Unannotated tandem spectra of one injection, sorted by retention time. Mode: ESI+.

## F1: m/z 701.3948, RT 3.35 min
138.0882 | 9
144.0899 | 9
162.0838 | 8
195.1086 | 15
230.1548 | 7
242.1540 | 7
243.1291 | 7
247.0692 | 7
261.0347 | 7
405.2608 | 7
445.0848 | 8
460.1321 | 7
489.2749 | 9
535.5535 | 9
591.7937 | 9
602.0186 | 11
643.9924 | 25
701.3918 | 100

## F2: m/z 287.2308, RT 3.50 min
127.1124 | 17
184.1691 | 100
185.1713 | 12

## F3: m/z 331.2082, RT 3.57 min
101.0579 | 5
135.0923 | 8
137.0948 | 5
139.0679 | 5
143.0860 | 7
161.0179 | 6
163.1212 | 6
168.8618 | 5
185.0988 | 11
219.8614 | 5
221.0966 | 6
263.1133 | 5
269.1233 | 6
280.9771 | 6
329.2097 | 8
331.2090 | 100

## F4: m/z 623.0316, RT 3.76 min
269.9366 | 5
289.9423 | 7
331.9521 | 10
333.9481 | 5
351.9568 | 9
353.9546 | 5
393.9688 | 23
413.9746 | 15
415.9719 | 15
455.9867 | 18
457.9836 | 6
475.9938 | 24
477.9883 | 36
478.9892 | 5
540.0058 | 100
541.0066 | 11
558.0162 | 37
623.0316 | 91

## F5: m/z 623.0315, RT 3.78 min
287.9444 | 5
289.9430 | 7
329.9561 | 6
331.9511 | 13
351.9575 | 10
373.9621 | 5
393.9695 | 26
413.9760 | 16
415.9706 | 17
455.9867 | 22
457.9807 | 8
475.9934 | 23
477.9874 | 42
478.9893 | 5
540.0056 | 100
541.0072 | 11
558.0153 | 34
623.0324 | 94

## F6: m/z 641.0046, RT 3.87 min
133.0904 | 11
145.0634 | 5
147.0730 | 5
170.8553 | 5
177.1132 | 7
193.0507 | 5
274.1651 | 5
288.9319 | 5
384.1200 | 5
391.2432 | 5
426.9896 | 4
443.0590 | 4
540.0116 | 6
543.0195 | 4
582.0170 | 8
602.0256 | 100
602.9388 | 5
603.0181 | 5

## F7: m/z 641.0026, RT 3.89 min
198.1223 | 7
289.1045 | 5
371.0479 | 7
405.1487 | 7
450.2039 | 5
478.9797 | 5
480.9761 | 5
517.9971 | 9
533.2617 | 7
535.2285 | 7
540.0153 | 6
541.9974 | 6
582.0149 | 8
602.0214 | 100
603.0141 | 14
604.0410 | 6
622.0269 | 7
641.0063 | 19

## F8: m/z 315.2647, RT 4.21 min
155.1432 | 13
212.1998 | 100
213.2028 | 13

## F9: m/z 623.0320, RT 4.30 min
269.9360 | 5
289.9417 | 7
331.9535 | 14
333.9493 | 5
351.9589 | 10
353.9539 | 6
393.9690 | 21
413.9743 | 15
415.9727 | 14
455.9870 | 21
457.9822 | 7
475.9912 | 23
477.9885 | 39
478.9868 | 6
540.0050 | 100
541.0080 | 11
558.0148 | 35
623.0308 | 93

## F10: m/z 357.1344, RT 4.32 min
270.1015 | 30
271.1019 | 6
296.1052 | 14
297.1119 | 100
298.1165 | 19
325.1068 | 6

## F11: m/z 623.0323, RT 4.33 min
287.9470 | 6
289.9417 | 7
290.9278 | 5
331.9527 | 11
351.9588 | 11
353.9528 | 6
393.9698 | 24
395.9675 | 5
413.9755 | 16
415.9719 | 16
455.9873 | 24
457.9852 | 7
475.9928 | 24
477.9886 | 40
540.0053 | 100
541.0081 | 11
558.0159 | 35
623.0323 | 98

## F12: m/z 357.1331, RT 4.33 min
97.0695 | 4
105.0685 | 4
144.0660 | 5
166.0927 | 5
196.9826 | 4
215.0175 | 7
243.1318 | 4
256.2271 | 4
270.0452 | 6
270.1004 | 39
271.1064 | 16
280.0847 | 4
296.1044 | 27
297.1116 | 100
298.0774 | 4
298.1162 | 32
325.1098 | 5
327.0817 | 5

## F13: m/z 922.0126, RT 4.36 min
196.9775 | 3
231.1295 | 3
240.9223 | 3
265.0706 | 3
301.1062 | 3
303.1815 | 3
478.2858 | 3
509.4055 | 3
571.3844 | 3
583.3695 | 3
622.0298 | 3
677.9746 | 3
718.2401 | 3
842.1446 | 3
874.7917 | 3
911.7547 | 4
916.5563 | 3
922.0128 | 100

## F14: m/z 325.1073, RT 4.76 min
105.0727 | 4
159.0139 | 4
177.1311 | 3
212.1004 | 2
223.0301 | 2
231.0340 | 2
255.0878 | 3
270.1043 | 3
271.0981 | 2
280.0851 | 6
282.0992 | 6
283.1092 | 7
296.0986 | 7
297.1097 | 14
298.1119 | 5
301.0949 | 4
307.0946 | 9
325.1052 | 100

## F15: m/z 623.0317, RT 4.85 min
287.9470 | 5
289.9416 | 7
329.9566 | 5
331.9532 | 11
351.9612 | 9
373.9637 | 6
393.9706 | 22
395.9657 | 6
413.9772 | 15
415.9724 | 14
455.9878 | 22
457.9842 | 6
475.9920 | 23
477.9883 | 41
540.0059 | 100
541.0089 | 13
558.0178 | 34
623.0317 | 97

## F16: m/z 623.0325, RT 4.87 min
287.9467 | 5
289.9425 | 8
331.9541 | 15
351.9597 | 8
353.9529 | 6
393.9688 | 24
395.9637 | 5
413.9753 | 16
415.9683 | 15
455.9867 | 22
457.9811 | 7
475.9916 | 24
477.9870 | 39
540.0042 | 100
541.0079 | 10
558.0153 | 34
559.0170 | 5
623.0296 | 87

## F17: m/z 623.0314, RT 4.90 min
287.9475 | 5
289.9421 | 7
331.9527 | 14
351.9583 | 9
353.9561 | 6
393.9695 | 26
395.9638 | 6
413.9756 | 15
415.9718 | 14
455.9871 | 21
457.9810 | 8
475.9931 | 27
477.9885 | 40
478.9807 | 5
540.0062 | 100
541.0076 | 14
558.0156 | 36
623.0323 | 89

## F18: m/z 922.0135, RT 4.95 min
297.2003 | 7
381.2187 | 2
604.8030 | 3
677.9736 | 3
678.9822 | 3
703.9698 | 3
760.7551 | 3
782.5304 | 3
785.8514 | 3
851.6754 | 3
922.0131 | 100

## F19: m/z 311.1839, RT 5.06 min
111.0478 | 4
121.1009 | 5
141.0866 | 3
153.0539 | 17
163.1134 | 4
171.1120 | 3
181.0508 | 8
181.1254 | 5
182.1293 | 3
191.1087 | 13
207.1081 | 4
209.1171 | 100
210.1189 | 10
219.0972 | 3
230.1390 | 3
230.8862 | 3
237.1097 | 11

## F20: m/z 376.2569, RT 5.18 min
135.0366 | 2
208.1397 | 6
209.1290 | 21
210.1250 | 5
218.1288 | 9
219.1119 | 3
274.1937 | 4
275.1729 | 12
291.9458 | 2
292.1484 | 2
292.2001 | 33
293.1897 | 17
294.1811 | 4
302.1870 | 35
303.1873 | 6
358.2513 | 2
359.2482 | 2
376.2563 | 100

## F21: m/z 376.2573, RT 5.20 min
126.0432 | 9
184.9195 | 4
208.1485 | 9
209.1259 | 52
210.1120 | 12
218.1270 | 14
219.1116 | 7
228.1160 | 4
274.1948 | 6
275.1721 | 18
276.1800 | 5
292.2014 | 41
293.0998 | 4
293.1907 | 27
294.1807 | 4
302.1827 | 47
343.2296 | 5
376.2595 | 100

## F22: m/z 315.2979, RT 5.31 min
105.1036 | 4
135.1163 | 3
161.0978 | 3
220.2036 | 3
233.1088 | 5
251.1131 | 12
254.2462 | 100
255.2182 | 4
255.2495 | 25
257.0954 | 4
298.2732 | 11

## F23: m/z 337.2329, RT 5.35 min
127.0249 | 7
127.0389 | 10
128.0635 | 5
158.0947 | 5
163.0327 | 7
165.0418 | 6
173.1330 | 7
175.1133 | 5
214.1191 | 4
233.1011 | 5
251.1162 | 8
265.1322 | 8
280.1567 | 5
283.1194 | 5
314.9530 | 4
337.2352 | 100

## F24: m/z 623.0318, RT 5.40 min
289.9439 | 7
331.9534 | 14
351.9607 | 9
353.9542 | 5
373.9629 | 5
393.9690 | 24
395.9635 | 5
413.9749 | 14
415.9724 | 15
455.9866 | 22
457.9840 | 7
475.9926 | 23
477.9885 | 43
478.9878 | 5
540.0059 | 100
541.0070 | 13
558.0161 | 33
623.0321 | 86

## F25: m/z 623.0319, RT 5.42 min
289.9398 | 6
329.9596 | 5
331.9529 | 14
333.9502 | 6
351.9600 | 10
353.9564 | 5
393.9704 | 20
395.9661 | 4
413.9768 | 14
415.9708 | 17
455.9860 | 20
457.9832 | 5
475.9931 | 22
477.9872 | 43
540.0061 | 100
541.0067 | 11
558.0157 | 32
623.0322 | 82

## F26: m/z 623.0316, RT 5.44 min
289.9414 | 7
291.9369 | 5
331.9528 | 11
351.9600 | 8
353.9555 | 5
373.9622 | 5
393.9698 | 21
413.9755 | 17
415.9721 | 15
455.9886 | 21
457.9814 | 6
475.9923 | 26
477.9887 | 40
478.9819 | 5
540.0062 | 100
541.0098 | 11
558.0161 | 35
623.0318 | 97

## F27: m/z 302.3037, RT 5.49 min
149.0143 | 4
154.9604 | 7
183.0893 | 4
189.1550 | 5
193.1238 | 5
200.1470 | 4
204.1217 | 5
240.2693 | 4
253.1107 | 5
258.2764 | 8
261.0737 | 5
284.2941 | 33
285.2971 | 7
302.3039 | 100

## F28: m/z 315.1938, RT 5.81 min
131.0855 | 6
145.0641 | 4
147.0840 | 9
171.0788 | 16
173.0968 | 5
187.1095 | 100
188.1129 | 11
199.1082 | 11
209.1292 | 5
213.1258 | 10
214.1246 | 4
226.1323 | 4
227.1402 | 12
315.1923 | 13

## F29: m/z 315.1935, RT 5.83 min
95.0847 | 4
123.1225 | 5
129.0704 | 8
131.0840 | 5
145.0644 | 5
147.0816 | 9
154.0804 | 4
157.0646 | 6
157.1078 | 5
171.0787 | 15
173.0989 | 4
187.1113 | 100
188.1161 | 14
199.1124 | 19
209.1326 | 5
213.1258 | 10
227.1415 | 5
315.1910 | 15

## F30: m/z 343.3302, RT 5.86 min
95.0861 | 3
109.0993 | 5
123.1177 | 3
136.9555 | 3
173.0945 | 4
193.0796 | 4
210.1294 | 4
255.2299 | 3
271.0510 | 3
282.2780 | 100
283.2822 | 25
324.2657 | 4
326.3088 | 10
327.3082 | 6
328.2971 | 3

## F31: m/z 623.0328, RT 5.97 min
125.9911 | 5
289.9432 | 6
329.9572 | 6
331.9531 | 13
333.9484 | 6
351.9600 | 10
393.9696 | 24
413.9764 | 15
415.9732 | 16
455.9857 | 20
457.9826 | 8
475.9939 | 26
477.9886 | 41
540.0056 | 100
541.0076 | 14
558.0171 | 35
559.0172 | 5
623.0322 | 89

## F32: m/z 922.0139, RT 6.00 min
201.0276 | 6
317.1365 | 5
371.1593 | 6
490.1100 | 8
490.6527 | 5
622.0308 | 5
721.6821 | 4
875.9302 | 5
894.3803 | 5
922.0063 | 100

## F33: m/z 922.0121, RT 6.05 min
173.0932 | 5
221.0802 | 6
307.0167 | 5
443.1982 | 16
540.2787 | 4
717.1465 | 4
900.5757 | 5
922.0139 | 100

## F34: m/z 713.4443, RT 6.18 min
297.0875 | 2
355.1679 | 2
371.1033 | 2
371.1624 | 6
372.0947 | 2
380.9952 | 2
389.2576 | 2
622.0363 | 2
674.3577 | 2
675.3405 | 2
675.9937 | 2
713.4450 | 100

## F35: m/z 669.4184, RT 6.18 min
101.0659 | 2
149.0836 | 2
200.0977 | 1
202.1007 | 2
371.1570 | 2
408.0682 | 2
438.1404 | 2
467.3141 | 2
470.2581 | 2
589.1017 | 2
622.0301 | 10
623.0385 | 4
669.4202 | 100

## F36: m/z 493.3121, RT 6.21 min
104.1072 | 19
105.1096 | 3
127.0318 | 2
132.1011 | 6
156.0721 | 1
262.1013 | 1
321.2237 | 1
350.1361 | 1
352.1955 | 1
398.9735 | 1
401.1648 | 2
402.1809 | 1
419.1780 | 3
420.1834 | 1
459.1498 | 1
490.3738 | 15
491.3821 | 8
493.3138 | 100

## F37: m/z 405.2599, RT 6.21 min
179.1064 | 6
182.1897 | 5
206.9871 | 4
211.0459 | 5
232.1334 | 4
233.0682 | 4
251.1201 | 4
267.0199 | 5
293.1325 | 5
304.9363 | 4
352.9253 | 5
367.1306 | 4
401.1588 | 11
402.2031 | 5
402.3600 | 4
405.2583 | 100

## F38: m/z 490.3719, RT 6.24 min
104.1072 | 100
105.1106 | 16
132.0796 | 3
132.1013 | 43
133.1037 | 4
178.1170 | 4
205.1753 | 3
219.1081 | 3
252.1497 | 6
271.0840 | 3
293.0168 | 4
367.2483 | 3
373.3133 | 4
401.1640 | 4
490.3719 | 71

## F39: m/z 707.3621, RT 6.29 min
123.1193 | 4
157.1010 | 4
167.1474 | 6
169.0899 | 5
187.0602 | 4
207.0958 | 5
236.2147 | 4
267.9684 | 5
301.2923 | 4
323.1545 | 4
403.2231 | 4
407.1680 | 5
456.8771 | 5
583.0840 | 4
588.4222 | 7
605.4205 | 7
606.4148 | 4
707.3605 | 100

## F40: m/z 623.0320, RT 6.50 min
289.9419 | 10
291.9344 | 5
329.9570 | 5
331.9526 | 13
351.9581 | 10
353.9530 | 5
373.9640 | 5
393.9685 | 21
413.9769 | 14
415.9712 | 13
455.9856 | 20
457.9839 | 7
475.9927 | 20
477.9888 | 39
540.0066 | 100
541.0070 | 10
558.0164 | 33
623.0314 | 84

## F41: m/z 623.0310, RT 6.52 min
125.9911 | 5
287.9454 | 6
289.9417 | 9
331.9523 | 11
351.9591 | 12
373.9626 | 6
393.9684 | 22
413.9772 | 14
415.9725 | 14
455.9846 | 20
457.9825 | 8
475.9926 | 26
477.9895 | 40
478.9843 | 5
540.0054 | 100
541.0087 | 14
558.0165 | 36
623.0319 | 85

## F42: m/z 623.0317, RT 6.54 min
125.9916 | 6
289.9429 | 11
290.9288 | 6
329.9576 | 6
331.9540 | 13
351.9593 | 11
353.9559 | 6
393.9682 | 22
413.9744 | 16
415.9717 | 15
455.9853 | 19
457.9839 | 7
475.9936 | 23
477.9877 | 39
540.0045 | 100
541.0101 | 11
558.0172 | 31
623.0325 | 83

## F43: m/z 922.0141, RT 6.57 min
184.0879 | 4
189.0886 | 5
238.2205 | 4
293.2176 | 4
301.1426 | 11
385.1797 | 4
528.3101 | 4
653.4921 | 7
661.4393 | 6
922.0059 | 100

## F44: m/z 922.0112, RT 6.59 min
109.0719 | 4
198.8651 | 4
258.1367 | 4
301.0677 | 5
379.9568 | 4
492.2238 | 4
503.8657 | 4
523.0533 | 4
596.1349 | 4
661.4565 | 4
678.0198 | 6
711.6965 | 4
721.2918 | 4
789.9960 | 7
795.1607 | 4
922.0142 | 100

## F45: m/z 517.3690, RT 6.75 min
123.0369 | 4
159.1169 | 4
164.9314 | 4
182.0750 | 4
217.1263 | 4
257.2029 | 6
258.8783 | 4
286.1093 | 4
338.0215 | 5
517.3674 | 100

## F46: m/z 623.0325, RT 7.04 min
269.9336 | 6
289.9465 | 6
290.9291 | 6
331.9529 | 13
351.9567 | 8
393.9689 | 29
395.9667 | 5
413.9754 | 17
415.9716 | 16
455.9863 | 20
457.9829 | 6
475.9938 | 24
477.9902 | 37
478.9815 | 5
540.0057 | 100
541.0087 | 12
558.0141 | 28
623.0308 | 88

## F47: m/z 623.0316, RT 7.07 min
269.9378 | 6
289.9432 | 6
291.9375 | 5
331.9507 | 14
333.9497 | 5
351.9570 | 10
373.9648 | 6
393.9698 | 24
413.9779 | 15
415.9712 | 13
455.9863 | 21
457.9839 | 6
475.9932 | 22
477.9897 | 39
540.0063 | 100
541.0074 | 13
558.0164 | 32
623.0319 | 82

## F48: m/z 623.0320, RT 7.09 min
287.9442 | 6
289.9445 | 6
290.9259 | 6
331.9523 | 14
351.9593 | 10
353.9550 | 5
393.9679 | 26
413.9772 | 19
415.9725 | 17
455.9861 | 25
457.9811 | 8
475.9934 | 28
477.9895 | 43
478.9882 | 7
540.0047 | 100
541.0125 | 11
558.0153 | 36
623.0309 | 98

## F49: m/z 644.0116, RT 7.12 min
104.1069 | 100
132.1040 | 79
134.1025 | 14
263.1452 | 13
282.9931 | 10
293.1104 | 10
363.1834 | 10
373.2392 | 10
469.2393 | 11
519.2433 | 14
644.0162 | 38

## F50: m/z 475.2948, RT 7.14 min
251.0468 | 100
252.0449 | 7
307.1062 | 76
308.1102 | 14
363.1652 | 36
364.1683 | 10
419.2232 | 5

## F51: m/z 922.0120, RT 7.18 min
133.0638 | 5
215.0045 | 7
265.7847 | 6
425.1802 | 6
525.2724 | 6
544.7316 | 7
601.3290 | 5
918.1984 | 6
921.9998 | 100

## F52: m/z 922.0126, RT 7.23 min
120.9886 | 5
140.0713 | 6
188.0341 | 7
297.1610 | 5
922.0115 | 100

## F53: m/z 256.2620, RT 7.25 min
105.0709 | 7
109.0692 | 7
109.1019 | 7
111.1138 | 5
128.0570 | 5
134.1003 | 5
142.1120 | 6
153.0719 | 6
162.1264 | 7
173.8806 | 5
176.0795 | 5
189.0009 | 5
190.0404 | 5
200.2069 | 5
232.9053 | 7
256.2619 | 100

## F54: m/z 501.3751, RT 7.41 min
99.0810 | 4
117.0740 | 3
209.1321 | 2
285.0728 | 3
387.2445 | 2
501.3739 | 100

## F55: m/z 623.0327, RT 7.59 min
204.9731 | 5
289.9423 | 7
291.9349 | 7
329.9556 | 7
331.9534 | 13
351.9577 | 8
373.9627 | 7
393.9692 | 25
413.9776 | 15
415.9721 | 13
455.9857 | 20
457.9823 | 8
475.9928 | 26
477.9883 | 42
540.0061 | 100
541.0069 | 17
558.0148 | 32
623.0318 | 93

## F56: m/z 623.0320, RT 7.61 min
125.9926 | 6
269.9353 | 6
287.9454 | 8
289.9417 | 12
329.9577 | 5
331.9538 | 16
351.9570 | 9
393.9702 | 19
413.9750 | 14
415.9705 | 16
455.9869 | 21
457.9812 | 9
475.9940 | 20
477.9892 | 31
540.0069 | 100
541.0069 | 13
558.0164 | 32
623.0331 | 82

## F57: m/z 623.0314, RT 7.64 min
289.9393 | 7
290.9269 | 6
291.9360 | 6
331.9535 | 16
351.9577 | 8
353.9544 | 6
393.9709 | 24
413.9760 | 16
415.9726 | 11
455.9867 | 23
457.9800 | 7
475.9935 | 22
477.9885 | 40
478.9884 | 5
540.0056 | 100
541.0057 | 12
558.0180 | 28
623.0307 | 73

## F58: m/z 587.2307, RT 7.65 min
158.9748 | 5
182.0782 | 5
209.0594 | 4
455.2305 | 5
481.2119 | 6
482.1996 | 8
483.2166 | 14
484.2261 | 6
485.2273 | 5
500.2193 | 6
511.2092 | 28
512.2255 | 11
527.2260 | 15
528.1957 | 5
543.2394 | 13
544.2454 | 9
558.0262 | 8
587.2283 | 100

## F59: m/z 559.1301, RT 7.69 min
223.0665 | 11
224.0596 | 6
225.0382 | 10
225.0548 | 13
226.0401 | 8
227.0365 | 7
286.9872 | 4
299.0576 | 9
301.0619 | 5
302.0519 | 5
303.0263 | 4
341.0546 | 4
355.0755 | 3
356.0710 | 6
357.0691 | 6
372.0068 | 3
495.4086 | 3
559.1315 | 100

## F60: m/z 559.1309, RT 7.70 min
182.9355 | 4
223.0460 | 3
224.0625 | 4
225.0475 | 8
227.0336 | 4
228.0468 | 4
268.9862 | 4
284.9944 | 4
286.0138 | 4
287.0043 | 9
299.0573 | 6
300.0569 | 6
301.0670 | 3
357.0603 | 5
357.0917 | 4
358.0730 | 4
505.1544 | 4
559.1304 | 100

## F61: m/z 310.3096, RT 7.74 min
116.1109 | 4
184.1700 | 5
218.8675 | 4
228.2312 | 100
229.2356 | 27
310.3069 | 25

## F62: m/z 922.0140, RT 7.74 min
209.0316 | 6
231.0692 | 8
286.8054 | 10
401.2171 | 7
417.0449 | 6
770.9789 | 6
922.0123 | 100

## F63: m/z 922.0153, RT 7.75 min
175.9897 | 5
186.1135 | 6
216.8376 | 8
301.1255 | 10
326.7865 | 6
337.1600 | 7
366.8281 | 6
410.2505 | 6
546.6786 | 6
677.9741 | 11
789.9736 | 8
918.5186 | 6
922.0099 | 100

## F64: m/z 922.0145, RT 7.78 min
121.0834 | 6
133.1038 | 6
186.8971 | 5
242.8384 | 6
243.0290 | 7
321.1472 | 6
391.1387 | 5
406.3234 | 5
483.9020 | 6
565.9795 | 7
806.5121 | 7
922.0112 | 100

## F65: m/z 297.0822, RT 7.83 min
109.0892 | 8
209.0266 | 9
225.0422 | 83
227.0196 | 11
248.0078 | 12
254.2852 | 8
255.1422 | 10
265.0232 | 19
266.0168 | 21
267.0013 | 46
268.9872 | 14
281.0503 | 14
282.0575 | 16
283.0294 | 100
284.0316 | 22
285.0326 | 22
286.0287 | 10
295.2415 | 9

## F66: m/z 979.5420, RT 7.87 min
201.1607 | 1
331.2245 | 1
332.2305 | 1
359.2615 | 2
360.2608 | 1
405.1323 | 2
515.2606 | 1
543.2842 | 1
677.3164 | 10
678.3163 | 4
679.3186 | 1
705.3480 | 8
706.3513 | 4
707.3404 | 1
707.3729 | 1
817.4803 | 2
818.4809 | 1
979.5426 | 100

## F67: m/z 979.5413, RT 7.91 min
97.0663 | 4
140.0731 | 4
145.0453 | 4
155.0727 | 4
172.1191 | 4
252.1312 | 4
360.7616 | 4
365.1031 | 3
371.2538 | 4
405.1346 | 5
515.2684 | 4
516.2280 | 3
527.0056 | 4
677.3231 | 20
678.3217 | 16
705.3522 | 8
706.3600 | 3
979.5365 | 100

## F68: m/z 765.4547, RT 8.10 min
119.0750 | 7
125.0058 | 8
173.1341 | 6
183.0654 | 9
184.0727 | 99
185.0767 | 9
216.1116 | 6
217.0665 | 6
239.1862 | 11
291.1696 | 6
310.2120 | 7
345.2754 | 5
360.0568 | 5
491.2656 | 32
515.2607 | 19
516.2701 | 8
614.0966 | 5
765.4532 | 100

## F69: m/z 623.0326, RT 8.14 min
287.9469 | 7
289.9401 | 8
291.9384 | 5
331.9522 | 13
351.9585 | 11
353.9519 | 6
393.9668 | 23
395.9645 | 6
413.9745 | 15
415.9674 | 11
455.9871 | 18
457.9825 | 7
475.9889 | 23
477.9862 | 36
540.0018 | 100
540.9998 | 11
558.0137 | 35
623.0276 | 83

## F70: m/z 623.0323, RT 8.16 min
125.9921 | 6
287.9456 | 6
289.9479 | 6
331.9527 | 14
351.9594 | 12
393.9691 | 23
413.9766 | 16
415.9712 | 12
455.9838 | 20
457.9808 | 8
475.9919 | 21
477.9860 | 44
478.9833 | 6
540.0062 | 100
541.0030 | 13
558.0153 | 30
559.0206 | 6
623.0314 | 83

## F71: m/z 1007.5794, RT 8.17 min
105.0707 | 7
131.0889 | 7
140.0691 | 5
197.1118 | 7
284.8215 | 5
301.7885 | 6
305.2507 | 5
342.7531 | 6
359.2542 | 11
360.2655 | 7
456.2189 | 5
546.6512 | 5
644.0011 | 6
705.3428 | 20
706.3522 | 8
731.3700 | 7
946.5246 | 5
1007.5804 | 100

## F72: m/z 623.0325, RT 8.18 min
269.9378 | 6
287.9466 | 6
290.9242 | 5
331.9542 | 12
351.9569 | 11
353.9550 | 7
373.9669 | 5
393.9691 | 20
413.9762 | 14
415.9693 | 12
455.9875 | 25
457.9825 | 8
475.9911 | 20
477.9893 | 41
540.0045 | 100
541.0060 | 12
558.0164 | 34
623.0320 | 85

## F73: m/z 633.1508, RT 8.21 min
223.0642 | 13
224.0621 | 4
225.0468 | 16
226.0412 | 6
285.0108 | 8
286.0108 | 5
287.0067 | 8
288.0078 | 6
299.0632 | 13
300.0549 | 8
301.0630 | 5
355.0631 | 9
356.0652 | 9
357.0677 | 21
358.0705 | 6
359.0237 | 5
361.0327 | 8
633.1490 | 100

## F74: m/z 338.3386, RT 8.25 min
256.2643 | 100
257.2642 | 16
338.3435 | 12

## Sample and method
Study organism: Coral
MS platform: Q Exactive
Study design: Non-targeted metabolomics of coral fractions separated into mitochondria and algal symbiont organelle preparations. Samples include whole coral, mitochondrial and symbiont fractions, some at several time points (T1, T2, T4, T16).
Title: Coral Organelles
Repository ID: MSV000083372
